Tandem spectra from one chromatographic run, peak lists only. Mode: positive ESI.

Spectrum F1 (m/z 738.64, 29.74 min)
375.1362 36
419.1328 28
422.3632 34
433.2347 40
469.3915 37
521.4652 29
548.4646 33
611.3325 62
629.4193 29
659.6262 27
670.3708 35
692.5617 37
694.2994 41
695.3558 36
702.4804 33
710.1502 56
720.3238 100
720.9943 37

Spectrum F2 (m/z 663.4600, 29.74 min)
271.9604 3
353.2988 5
465.7307 4
483.1561 4
495.1779 12
503.2307 5
543.5112 9
551.2891 30
575.6561 3
595.5210 5
601.3815 5
603.1063 4
607.2936 100
619.4290 15
632.5244 6
635.2466 5
645.2858 20
646.2596 8

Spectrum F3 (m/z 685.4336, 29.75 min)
308.1125 28
377.2474 33
379.0372 31
460.3523 39
523.2857 41
525.7517 33
531.2433 32
557.4820 33
565.2795 26
623.5992 29
625.4642 82
636.4146 34
639.5934 100
641.0458 64
641.5694 49
657.2050 37
666.2498 27
667.3164 99

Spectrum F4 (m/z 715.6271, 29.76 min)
303.1793 12
337.8171 12
342.1562 10
405.0459 12
424.8881 11
524.6264 10
529.6834 10
537.3453 9
547.9960 9
551.5362 11
555.4307 10
568.9539 12
595.3790 22
628.5275 9
655.6198 18
679.2833 22
687.4484 16
697.2921 100

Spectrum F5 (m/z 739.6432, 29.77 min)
324.9911 56
372.2690 75
411.9498 72
430.1349 55
433.3111 98
453.4822 57
459.4507 54
493.1796 53
535.0999 87
547.5522 84
564.4234 57
567.3434 62
587.8161 67
672.1504 61
695.2392 84
711.4629 100
721.3930 99
722.2928 86

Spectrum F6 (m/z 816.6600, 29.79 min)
487.1630 8
506.6843 6
539.2409 9
555.8757 9
579.4681 6
640.0659 5
687.2638 6
730.9337 6
734.2137 14
755.6714 13
758.4246 100
773.5306 6
774.0859 24
774.6135 25
776.1165 9
779.9025 12
797.0868 7
798.4412 14

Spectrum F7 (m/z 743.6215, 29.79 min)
372.2308 14
407.2278 22
483.4661 11
516.4876 11
544.9908 13
617.1553 18
653.8395 12
657.3187 14
663.1227 12
670.3573 13
685.1652 13
698.5669 11
701.0365 22
702.5870 15
710.3476 12
726.3019 100
726.9409 57
730.6367 13

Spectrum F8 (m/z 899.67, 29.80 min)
420.1737 48
453.3243 33
531.2701 46
535.3984 43
576.6735 61
577.8824 53
605.2550 63
694.6129 73
762.1996 100
763.2716 52
785.0494 51
799.3257 43
801.4902 61
815.0163 39
821.5040 35
839.2285 86
868.9914 36
880.5883 34

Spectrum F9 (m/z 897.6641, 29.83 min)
382.2852 25
393.2327 23
491.1762 24
507.3606 61
523.3805 35
540.4202 45
561.3367 33
604.7021 26
606.2413 24
610.2632 70
641.3996 71
709.5814 33
771.6151 30
783.9005 25
800.7364 39
817.8524 36
880.4742 100
881.3641 30

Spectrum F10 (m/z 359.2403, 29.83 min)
188.2268 13
245.1209 17
260.0680 13
286.1139 16
288.2311 14
300.1651 19
301.2641 15
313.2004 19
314.2092 18
315.3119 37
316.2088 21
317.2777 19
318.0762 21
330.7078 14
332.1567 22
340.2728 16
341.2037 100
342.1954 86

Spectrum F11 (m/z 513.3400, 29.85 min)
241.0664 18
285.1353 10
295.1122 34
386.2330 13
398.3195 10
426.2368 15
427.2235 11
439.2115 15
441.2300 100
442.2045 15
451.2388 11
454.3215 15
469.3939 24
470.2683 14
485.1721 25
486.1360 13
495.1670 85
496.2787 37

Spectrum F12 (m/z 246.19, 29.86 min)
164.0928 10
176.0222 12
187.2140 23
188.0536 14
190.1235 11
200.0921 14
201.0442 17
202.1133 28
202.9798 19
204.2171 35
214.1324 10
215.1925 16
217.1646 18
218.0576 27
228.1308 100
229.2357 34
230.0455 12
231.1376 27

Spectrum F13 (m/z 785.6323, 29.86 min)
221.2379 14
264.1912 34
435.2439 14
463.2433 19
521.3582 25
639.2283 14
671.5073 16
682.8414 27
683.3475 52
706.9048 16
725.4543 45
727.5153 18
741.3591 26
742.6496 17
743.3396 100
746.8960 20
757.4829 22
767.3613 16

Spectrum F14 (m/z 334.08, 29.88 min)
247.1734 1
260.0865 1
261.0263 1
271.1781 1
272.1010 1
274.2148 1
275.2631 1
287.2443 1
288.1315 2
289.1978 1
290.2440 1
298.2643 1
305.2223 1
306.1666 1
315.1111 4
316.1147 7
317.1991 2
334.0771 100

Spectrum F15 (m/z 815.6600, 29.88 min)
449.4966 12
463.4948 9
495.1879 7
499.1011 16
505.2384 18
519.2675 14
725.3079 11
747.0912 7
755.4269 20
756.5553 17
757.4521 100
771.3163 8
773.4370 55
775.1321 18
779.5744 7
787.4444 8
797.3969 10
799.3510 19

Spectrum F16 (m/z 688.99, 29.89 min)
272.9927 18
356.0699 15
402.0911 16
436.2003 18
487.9834 15
502.2594 14
555.8957 27
612.4038 27
627.2360 24
629.4812 25
638.3086 18
641.5969 16
644.4689 17
645.3030 34
655.8115 19
670.1407 43
670.6958 41
671.3926 100

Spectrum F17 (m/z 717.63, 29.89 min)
281.0091 43
441.4696 54
444.3505 36
563.1909 36
564.1657 32
597.1873 32
613.5008 35
619.3332 41
622.5157 67
649.1400 33
657.1617 61
658.2682 74
670.4770 34
673.3391 50
676.2222 54
698.9896 100
699.5205 55
700.5328 50

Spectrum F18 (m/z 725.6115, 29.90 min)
306.2096 9
349.3570 12
389.1320 12
398.1601 11
407.3468 15
431.0936 100
437.3084 10
445.2948 16
447.2196 14
448.9894 24
473.3214 18
483.4357 9
507.2018 13
513.5638 11
550.8145 9
665.3077 11
681.0518 11
707.1309 17

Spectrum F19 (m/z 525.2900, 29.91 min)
317.3589 26
412.1283 23
426.2051 16
440.1651 18
453.3687 15
454.2419 16
457.0423 16
466.0457 18
479.0032 18
481.2707 100
482.4034 36
489.2859 19
496.1449 27
497.3542 34
506.4113 17
507.1728 63
508.1693 26
508.9538 19

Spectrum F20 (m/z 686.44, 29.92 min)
254.2958 12
356.3142 15
374.1183 12
409.2172 14
498.3744 13
500.3378 13
598.6668 14
612.6202 15
614.3408 22
625.3037 12
639.4357 14
644.4097 14
649.3775 12
657.3016 19
667.6580 30
668.4534 57
669.3480 19
686.4501 100

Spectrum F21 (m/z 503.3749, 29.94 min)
192.9798 11
206.9859 9
343.1853 7
357.1129 7
357.9213 11
410.9391 9
415.9821 8
441.3490 7
445.2402 14
456.8935 7
459.0652 14
460.2184 14
461.1967 12
471.1736 10
474.3731 8
485.2309 49
486.2091 16
487.0983 100

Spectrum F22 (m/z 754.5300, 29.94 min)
281.2160 6
331.1212 6
335.2032 8
405.0712 12
428.2189 5
435.0155 6
520.2604 6
537.4747 5
554.8805 5
561.5367 6
566.0565 7
571.3159 16
686.2397 6
690.6646 8
695.3823 100
718.1384 6
726.4653 6
736.2368 26

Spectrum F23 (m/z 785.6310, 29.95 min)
393.4168 24
425.3390 21
467.2602 21
490.3930 37
580.3923 29
602.3848 19
659.3118 25
663.1315 41
663.6728 22
684.2065 57
717.8358 59
728.5485 20
740.6351 20
742.7670 77
744.3177 100
745.8809 24
750.7745 29
768.3228 48

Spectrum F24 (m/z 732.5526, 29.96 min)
334.1151 27
344.3786 37
348.3661 28
349.8630 34
386.0091 33
398.1544 42
426.9341 45
469.1801 68
547.0050 38
601.9830 29
619.4512 62
668.0118 37
674.0437 54
688.7507 69
703.9008 69
704.5463 58
714.3779 100
715.2838 48

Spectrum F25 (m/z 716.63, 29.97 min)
225.2816 8
419.3170 9
439.0719 13
498.4861 10
570.1277 9
601.8636 10
617.3859 10
631.3315 10
638.3257 9
656.3651 8
670.5211 26
672.1122 14
674.5027 8
679.8011 9
681.4327 14
688.2401 11
698.6942 100
699.5734 33

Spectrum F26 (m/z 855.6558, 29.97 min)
248.0684 33
396.2287 22
443.0759 23
478.3556 69
499.0488 36
501.2711 45
509.9823 26
530.5197 32
557.2058 22
587.7397 28
625.3066 47
637.0533 30
650.8032 34
681.5709 37
769.8848 36
781.5589 30
786.8699 23
837.3160 100

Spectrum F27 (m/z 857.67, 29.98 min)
438.9704 9
493.1190 12
547.2292 25
586.4017 19
591.3392 11
631.7249 15
647.3420 10
666.6693 9
693.3492 8
705.2038 11
718.2385 10
725.1148 42
729.3510 10
739.9299 8
797.5978 8
799.0601 13
813.4882 21
815.5355 100

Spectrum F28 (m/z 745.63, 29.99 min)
310.9647 19
323.1808 18
359.1319 18
499.2946 22
553.4092 29
613.4683 17
617.2794 26
655.3974 29
662.7206 20
683.6275 37
685.4927 40
699.3513 19
701.2794 39
709.8431 31
715.5633 45
726.9143 17
727.4427 100
728.4841 33

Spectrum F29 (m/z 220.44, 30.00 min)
135.9116 13
160.0273 10
161.0454 10
162.0113 21
163.1608 10
164.1552 14
176.0173 22
177.2007 25
178.1281 37
179.1301 28
180.1014 6
190.0742 15
192.1046 27
193.1445 18
202.0607 80
203.0918 100
204.0990 42
205.0486 16

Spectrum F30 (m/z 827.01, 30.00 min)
397.2485 41
472.2837 58
558.4067 47
590.0616 37
625.2214 53
664.0043 41
699.3630 39
707.6558 50
715.3699 35
717.5532 42
755.2405 34
762.5179 49
770.4898 36
782.1740 53
783.0793 68
793.0732 53
794.5025 35
809.2957 100

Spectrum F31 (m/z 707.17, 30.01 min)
347.0333 22
365.2788 25
527.1960 23
545.5496 21
567.4319 34
575.6138 31
578.9889 31
587.1257 60
593.3770 23
610.3358 21
619.6942 23
645.5316 22
660.6577 45
661.6484 24
662.5861 22
663.2911 100
688.0584 29
689.6081 40

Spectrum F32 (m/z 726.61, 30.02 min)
256.2071 19
337.1182 20
353.3326 28
420.1449 18
423.4341 22
430.5094 27
431.2688 83
432.0285 100
445.1324 40
474.2526 27
550.2073 23
654.2610 19
680.0662 33
682.8478 22
684.1190 30
698.5406 23
708.4396 86
712.5533 24

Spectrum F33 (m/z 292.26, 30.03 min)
194.1665 3
206.0421 3
218.2352 3
219.1990 100
222.1901 3
232.1492 3
233.0625 6
234.2077 4
246.2155 9
248.1489 9
249.0614 3
250.2267 6
251.1347 3
256.0116 3
264.0999 7
274.0780 32
275.1519 15
277.1725 4

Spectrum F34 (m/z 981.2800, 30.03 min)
281.1886 29
324.9558 31
327.9061 19
341.0990 45
356.1908 100
358.4088 24
429.2178 26
574.9435 36
585.0942 34
629.8319 33
704.1217 18
839.2408 20
873.4556 40
919.3685 25
935.5151 26
952.9475 25
962.2264 27
962.8760 62

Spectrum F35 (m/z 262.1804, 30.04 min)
175.1000 5
180.2242 6
192.1729 6
202.1873 11
203.1571 8
204.2144 15
216.1122 20
217.1447 12
218.1367 11
219.0597 14
220.0726 18
230.0627 9
232.1360 6
234.0412 21
235.0565 6
244.0134 100
245.1245 19
247.0154 11

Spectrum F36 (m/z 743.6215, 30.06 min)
263.1198 9
333.2966 13
409.3135 8
417.2142 8
480.2332 10
483.3469 19
489.1900 18
577.5298 9
654.3426 11
661.5039 13
683.2444 9
685.9438 10
699.9001 14
701.5063 10
708.6428 10
716.4286 10
725.2705 100
727.3702 28

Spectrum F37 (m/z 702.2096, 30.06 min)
266.8819 50
281.1249 27
355.2835 61
388.2110 32
429.0097 100
444.8028 65
485.4875 24
524.8487 30
526.7547 36
615.5015 33
627.6863 22
641.3443 26
658.2746 45
659.3266 31
663.7204 23
666.2251 56
683.5336 88
684.1228 52

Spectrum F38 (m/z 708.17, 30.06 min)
251.9500 19
356.0631 16
449.3956 15
493.9390 15
518.2939 18
569.2598 29
587.3380 20
607.4375 59
625.9716 32
645.3233 20
647.3929 18
648.3983 39
662.3659 25
663.3174 100
664.4070 24
671.5643 16
672.2933 30
690.3112 35

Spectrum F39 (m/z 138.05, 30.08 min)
55.9259 19
68.9648 8
81.9907 6
94.9623 13
96.0699 25
96.8565 100
109.9485 57
119.9097 17
121.1105 11
123.0936 12

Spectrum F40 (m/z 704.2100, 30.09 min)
315.3072 35
355.0042 34
373.3467 46
431.0797 89
447.0196 47
475.3700 36
554.3515 32
569.7654 54
610.6741 28
628.2882 30
645.4042 29
646.8829 28
656.3030 29
657.5874 30
675.2133 49
685.3810 28
686.3106 100
687.4232 40

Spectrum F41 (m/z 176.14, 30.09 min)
93.8756 29
106.0267 18
107.0002 7
107.8753 36
108.9989 11
120.0807 63
126.0881 6
133.1326 11
134.0653 43
134.9537 100
136.0629 20
146.9976 5
147.9791 64
148.9442 27
150.0742 8
158.0788 41
158.9562 85
161.0536 64

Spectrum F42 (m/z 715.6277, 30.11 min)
278.9537 41
297.2805 39
376.9628 93
446.8553 53
495.5805 43
517.0059 42
595.6441 39
611.4144 46
636.7903 53
644.2710 37
657.2048 43
668.2008 51
669.4602 40
671.1165 45
687.4341 84
697.2961 79
697.8038 100
698.4619 39

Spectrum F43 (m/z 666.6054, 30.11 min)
339.8055 38
395.2694 25
481.3099 30
521.2805 29
524.5046 24
526.6556 35
534.4161 25
535.3739 32
543.4033 28
581.2202 31
596.3707 42
598.1767 34
602.4606 34
621.2520 52
622.2729 37
630.2583 25
648.2254 57
649.0552 100

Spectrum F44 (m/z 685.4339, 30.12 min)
297.8242 13
385.3905 13
465.2291 23
509.1289 31
523.4110 20
526.5140 19
599.4106 22
613.4645 17
617.2336 18
625.7557 15
639.1636 100
641.3036 13
642.3869 17
657.1050 17
658.2778 25
666.4206 14
667.3329 38
668.2142 43

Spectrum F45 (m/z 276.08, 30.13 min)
189.1669 11
190.0933 11
203.0827 11
204.2220 11
216.0663 25
217.1217 33
218.1670 17
220.2337 12
230.1381 35
232.1194 37
233.1700 15
245.1542 14
246.1291 11
247.1546 14
248.0946 35
257.1357 31
258.1261 100
259.1063 14

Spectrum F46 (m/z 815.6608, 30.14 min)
406.1660 15
423.4866 22
472.2470 27
502.0572 13
505.1158 22
595.2902 15
621.2574 16
626.4134 18
663.7504 28
670.4935 13
679.6972 14
690.4062 21
732.3324 20
757.8646 25
758.4940 100
772.8881 15
774.4086 92
800.0620 40

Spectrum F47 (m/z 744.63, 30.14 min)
326.2512 28
341.3175 31
372.1760 23
379.2012 38
395.0487 27
399.3000 36
438.3466 25
508.8810 29
512.3202 28
535.5248 36
607.3524 26
608.9100 51
640.3909 27
702.3706 31
716.1192 38
726.1870 100
727.0555 29
727.5880 24

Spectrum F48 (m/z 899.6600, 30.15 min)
316.9682 29
330.3149 21
353.4284 21
586.1766 33
611.2249 35
615.3286 54
620.1526 43
703.4808 48
705.0858 27
748.9883 27
771.3458 20
779.5319 22
791.4493 20
792.9083 42
853.3799 31
855.3037 27
875.8067 57
893.3457 100

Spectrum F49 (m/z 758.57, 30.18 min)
427.3967 29
428.8415 58
435.9934 30
448.2752 28
496.4974 28
576.4738 30
584.4889 30
595.5292 46
631.2194 37
675.8302 57
678.6124 65
714.0994 68
714.6927 60
716.0600 28
730.5398 32
740.1808 100
740.8491 55
741.6671 48

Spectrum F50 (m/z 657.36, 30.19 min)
310.0114 14
329.1614 18
395.3988 19
447.4778 11
453.1913 33
488.5028 12
496.3215 10
514.3684 21
529.5767 20
577.0953 16
587.8018 15
589.1605 18
600.4136 13
613.3420 38
614.3675 22
621.6677 12
638.4906 24
639.2175 100

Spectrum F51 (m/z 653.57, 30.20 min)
274.8591 17
314.2215 14
383.3021 39
401.0978 15
411.3712 20
478.4320 15
525.2265 15
566.3121 21
578.4050 14
590.5244 15
606.9533 16
609.3819 15
617.5065 14
618.1226 14
625.3018 49
626.2821 15
635.2335 100
635.9429 24

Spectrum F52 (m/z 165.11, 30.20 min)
58.9176 3
82.9575 21
96.0113 6
121.9778 8
123.0776 34
123.9817 100
135.1500 3
137.0112 19
137.8479 4
146.9807 32
148.0147 79
149.9894 3

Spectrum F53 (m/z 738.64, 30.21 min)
331.1666 47
418.3703 61
498.6703 50
504.4250 47
543.2590 48
576.1765 72
606.3289 54
667.5127 67
670.4639 53
677.2971 43
679.3835 100
680.4788 64
694.4858 76
695.6426 60
702.5221 87
706.8591 43
720.4586 93
721.2657 81

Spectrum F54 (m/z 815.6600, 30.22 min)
326.0515 13
490.9346 15
505.3634 23
543.1369 15
555.5079 13
627.6717 14
679.3049 33
682.9006 11
711.3197 20
713.0822 22
756.2708 16
757.4131 100
773.5076 36
774.5336 20
775.1931 26
777.8987 15
797.4200 34
799.4623 33

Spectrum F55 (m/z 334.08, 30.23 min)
190.2355 13
245.1558 13
271.0459 22
272.1031 11
273.1810 11
273.9479 10
275.2657 18
288.0994 29
289.0765 19
290.1843 21
291.0410 14
305.1694 15
306.2682 28
315.1015 50
316.1970 100
317.2366 16

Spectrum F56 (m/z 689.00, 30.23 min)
243.0554 36
327.2251 29
356.2742 28
435.3887 34
456.2934 33
513.4032 25
561.3180 23
563.0797 33
569.5459 19
604.1637 30
607.1635 33
630.4105 26
643.2537 25
645.4385 66
661.3384 32
669.7400 26
670.2933 26
671.3087 100

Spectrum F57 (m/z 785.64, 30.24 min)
298.0100 25
348.3984 29
411.1944 22
431.0804 39
486.9138 21
652.9175 21
666.4774 24
683.3015 100
716.9178 34
718.3063 27
724.6147 22
725.6719 51
727.5841 78
739.4488 20
743.3302 89
743.8950 27
757.3146 44
767.5107 28

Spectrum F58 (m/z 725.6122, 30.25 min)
247.0466 4
361.1217 5
393.1834 10
426.2801 6
431.0397 100
443.4075 4
445.3012 16
449.1982 8
471.2581 10
473.4637 11
511.4468 6
667.5735 6
679.5302 7
683.7000 4
689.2960 9
706.5583 5
707.4260 7
708.3651 6

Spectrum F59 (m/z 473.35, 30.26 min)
202.9811 4
286.2136 5
345.0934 4
376.9961 4
411.1512 9
413.2846 86
415.2474 5
427.3008 7
428.3188 6
429.2502 5
430.1566 10
431.3196 100
441.1714 4
444.1090 9
445.2362 4
454.1718 7
455.1115 26
456.1817 20

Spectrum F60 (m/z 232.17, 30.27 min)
126.0505 10
160.1241 9
161.2072 8
162.1244 8
172.1800 12
173.1880 12
174.2201 19
176.0980 11
186.0445 14
188.1064 10
189.0683 22
190.1158 35
191.0415 18
202.2255 15
204.0456 18
214.0633 100
215.0951 30
217.1340 29

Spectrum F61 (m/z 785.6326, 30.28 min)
332.1564 43
362.1877 52
432.0262 48
489.0088 50
618.4355 56
663.1411 83
671.9778 45
683.6726 84
684.4439 92
706.1353 54
716.0562 44
726.3582 91
728.5736 100
741.4312 42
744.1560 59
744.7261 68
750.2028 76
754.6449 66

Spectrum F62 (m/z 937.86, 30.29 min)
395.9624 2
397.0060 2
473.2396 2
513.0904 2
521.2578 2
565.0773 2
574.1398 2
589.3608 1
639.8253 2
685.3062 5
731.1506 2
773.9167 1
807.0079 2
836.0768 1
879.3561 5
895.4821 3
919.6111 2
937.8481 100

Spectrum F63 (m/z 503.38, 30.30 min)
192.8620 31
206.9332 11
343.3395 10
358.0703 14
361.2754 9
371.3577 10
431.3000 11
435.1512 10
444.4816 9
458.3466 12
459.2561 22
460.1754 22
461.3653 10
462.1051 10
467.1388 15
485.1439 66
486.2485 39
487.1394 100

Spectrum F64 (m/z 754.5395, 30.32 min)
349.2391 5
409.4169 6
448.2646 6
468.3997 4
478.1855 10
549.5325 4
566.5740 5
571.4180 27
623.3546 4
628.7560 11
637.2885 7
661.5843 6
686.1403 5
695.2944 100
710.3789 13
711.6945 13
722.6342 9
736.4152 8

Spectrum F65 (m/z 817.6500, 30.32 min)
331.9355 12
379.1691 12
433.1334 23
458.3936 37
487.2473 19
507.0027 20
553.3884 15
558.6190 21
649.1761 17
679.1562 13
680.9145 17
700.5172 15
727.6832 15
759.4991 100
773.0104 14
775.2168 29
776.9116 24
799.5377 12

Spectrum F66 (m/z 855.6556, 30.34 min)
291.3285 51
402.9961 30
412.9472 30
451.0744 27
455.3495 34
458.9864 28
462.0677 28
465.3719 36
466.5604 28
506.7986 24
579.1133 30
681.2524 26
715.3051 38
753.4880 41
775.4921 49
812.8035 26
837.3351 100
837.8635 48

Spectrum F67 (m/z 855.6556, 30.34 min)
311.0255 22
441.1115 23
453.4088 42
454.2316 49
470.3675 22
485.0315 31
518.3352 23
525.2414 37
539.2840 40
541.4553 30
551.3258 65
592.2041 33
754.4073 100
798.3913 45
812.4546 89
820.3801 44
836.0604 31
837.9026 74

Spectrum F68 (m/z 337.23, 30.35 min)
192.9666 9
243.1210 10
268.0784 12
277.0621 16
278.1384 22
278.9625 25
280.1500 12
281.2228 10
291.0390 12
293.2294 18
294.0127 13
295.1208 25
301.1052 15
308.0999 12
309.3101 43
310.3107 20
319.1941 100
320.0902 50

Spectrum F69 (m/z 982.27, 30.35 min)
280.9181 41
326.9261 56
333.1608 36
340.9543 100
355.1354 48
383.1195 26
428.8949 41
430.1979 22
504.9196 17
655.2786 26
693.6415 24
697.4443 27
735.4155 35
817.7631 28
923.4235 21
948.0359 17
953.1972 16
963.8669 21

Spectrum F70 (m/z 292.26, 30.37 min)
164.0791 3
204.1298 3
217.9622 3
219.1452 100
220.0394 3
233.0663 5
234.0710 4
246.1456 7
247.1935 7
248.1313 8
249.0033 4
250.0761 5
250.9868 3
264.1662 5
265.2049 5
274.1295 36
275.2310 11
278.1853 3

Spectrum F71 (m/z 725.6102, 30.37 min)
374.1511 23
396.0535 24
430.1627 24
431.2444 67
432.0420 100
457.9020 25
462.0638 19
473.2531 41
473.9712 37
566.5580 56
591.1293 19
598.2468 23
602.3052 27
664.2989 38
667.3969 40
679.9280 31
691.0788 30
708.5494 43

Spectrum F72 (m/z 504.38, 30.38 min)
194.0444 13
331.2159 11
345.2906 20
421.2164 12
433.2537 25
443.1778 18
446.9531 25
459.3807 14
460.2372 33
461.1768 52
462.1415 35
476.1964 21
477.1228 60
485.8616 24
486.3811 41
487.3312 69
488.2408 100
489.3717 16

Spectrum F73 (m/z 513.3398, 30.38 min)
240.8137 7
295.1627 48
321.2867 6
324.0873 7
339.2671 6
346.1516 10
386.9347 8
423.2288 7
441.2693 100
442.4432 16
445.0514 18
468.3419 6
469.1226 16
470.1641 10
481.2381 7
486.4755 7
495.3889 26
496.2026 25

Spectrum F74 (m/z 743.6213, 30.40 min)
280.1435 11
309.2991 12
396.4302 10
471.2436 12
478.2137 10
486.2989 11
519.3867 16
582.0726 9
593.5590 13
614.2213 14
615.5311 13
623.2545 13
653.6696 11
656.6467 10
683.3173 24
699.4913 14
701.2148 14
725.1906 100

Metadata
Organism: Ircinia campana
Acquired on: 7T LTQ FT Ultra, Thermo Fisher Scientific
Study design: Dissolved organic matter in reef seawater was profiled to test how sponge metabolism changes its composition. Seawater entering (inhalant) and exiting (exhalent) two Caribbean sponge species was compared with off reef seawater.
Treatment: exhalent seawater
Setting: near-shore hard bottom reef
Material: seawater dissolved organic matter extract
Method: reverse phase LC, positive ESI, FT-ICR
Project: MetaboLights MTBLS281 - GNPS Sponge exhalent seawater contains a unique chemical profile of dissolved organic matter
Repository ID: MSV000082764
